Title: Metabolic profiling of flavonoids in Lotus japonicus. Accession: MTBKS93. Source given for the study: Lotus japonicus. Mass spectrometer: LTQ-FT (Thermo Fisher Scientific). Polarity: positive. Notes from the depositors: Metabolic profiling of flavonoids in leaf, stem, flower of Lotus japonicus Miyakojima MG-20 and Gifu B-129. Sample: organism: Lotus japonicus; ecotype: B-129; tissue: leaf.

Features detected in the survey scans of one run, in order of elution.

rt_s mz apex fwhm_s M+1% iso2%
1373 624.192 1.6e4 21 - -
1373 609.258 1.1e5 5 - -
1374 336.393 2.5e4 4 - -
1374 561.832 2.4e4 42 63 -
1374 267.116 4.5e4 2 - -
1375 378.035 5.1e4 21 - -
1375 403.674 1.9e4 14 - -
1375 266.232 1.8e4 8 - -
1375 277.138 9.0e4 3 - -
1375 249.206 2.7e4 6 - -
1376 871.889 2.5e4 4 - -
1379 1119.686 2.3e4 3 - -
1379 249.206 2.6e4 8 - -
1379 872.056 1.9e4 4 - -
1381 277.141 8.1e4 3 - -
1381 266.232 2.6e4 10 - -
1381 570.325 1.8e4 48 - -
1384 812.990 1.6e4 24 - -
1385 816.985 3.2e4 26 - -
1386 249.206 3.3e4 5 - -
1387 474.173 5.2e4 9 - -
1388 475.176 2.4e4 8 - -
1389 266.232 2.6e4 8 - -
1390 814.987 3.6e4 26 - -
1391 561.832 2.0e4 17 - -
1391 277.139 7.3e4 3 - -
1391 377.043 3.2e4 3 - -
1392 249.206 3.4e4 5 - -
1392 260.113 2.2e4 4 - -
1393 569.826 2.0e4 32 - -
1393 818.981 1.9e4 24 - -
1395 284.111 7.8e4 3 - -
1395 249.206 2.9e4 3 23 -
1396 287.160 1.9e4 4 - -
1397 262.129 2.4e4 3 - -
1398 378.035 6.2e4 5 - -
1400 376.038 5.8e4 96 - -
1400 249.206 2.7e4 7 - -
1401 378.035 5.3e4 18 17 34
1401 260.113 1.8e4 5 - -
1401 277.139 1.7e4 6 - -
1402 279.155 4.6e4 7 - -
1402 266.232 4.0e4 10 - -
1403 607.265 2.7e4 9 39 -
1405 1123.639 4.9e4 7 - -
1405 266.232 3.9e4 8 18 -
1405 559.362 2.8e4 12 70 -
1405 379.887 4.5e4 4 - -
1406 1159.747 1.1e5 5 62 25
1406 279.155 8.1e4 5 - -
1406 277.139 3.2e4 6 - -
1406 550.848 2.1e4 60 - -
1406 235.180 1.6e4 7 - -
1406 280.157 4.2e4 4 - -
1407 411.197 1.7e4 7 - -
1408 249.206 3.1e4 10 - -
1408 260.113 2.1e4 5 - -
1409 860.349 1.9e4 9 - -
1409 569.826 1.8e4 26 - -
1410 271.188 1.6e4 7 - -
1411 861.017 1.9e4 10 - -
1412 860.683 2.6e4 10 - -
1412 645.765 2.3e4 8 - -
1414 810.388 5.2e4 3 - -
1415 1125.639 1.0e5 4 - -
1415 1141.613 4.7e4 3 - -
1416 249.206 3.1e4 4 - -
1417 816.669 3.8e4 13 86 -
1417 266.232 3.0e4 7 - -
1417 613.005 1.6e4 5 - -
1418 612.754 2.0e4 8 - -
1418 379.038 2.9e4 3 - -
1419 816.335 3.1e4 12 - -
1424 249.206 3.2e4 4 10 -
1424 266.232 2.6e4 5 - -
1425 889.429 1.1e5 2 - -
1425 356.084 2.2e4 4 - -
1426 355.984 3.9e4 7 - -
1426 712.971 2.8e4 3 - -
1426 722.551 1.6e4 4 - -
1427 594.143 4.4e4 12 - -
1427 355.783 2.3e4 12 35 -
1428 713.173 4.3e4 4 - -
1428 898.694 1.7e4 5 - -
1428 1186.276 4.4e4 12 - -
1428 249.206 3.3e4 5 - -
1428 636.828 2.2e4 8 97 -
1429 1185.570 8.8e4 3 - -
1429 380.027 5.9e4 2 - -
1429 378.035 5.1e4 14 - -
1429 1186.610 3.9e4 10 - -
1429 444.855 2.3e4 13 - -
1429 296.654 2.2e4 7 - -
1429 763.991 2.1e4 13 - -
1429 260.113 1.9e4 4 - -
1429 356.185 1.6e4 4 - -
1430 1185.942 6.4e4 11 - -
1430 296.738 2.4e4 10 - -
1430 579.744 2.1e4 7 - -
1430 296.570 1.8e4 8 61 -
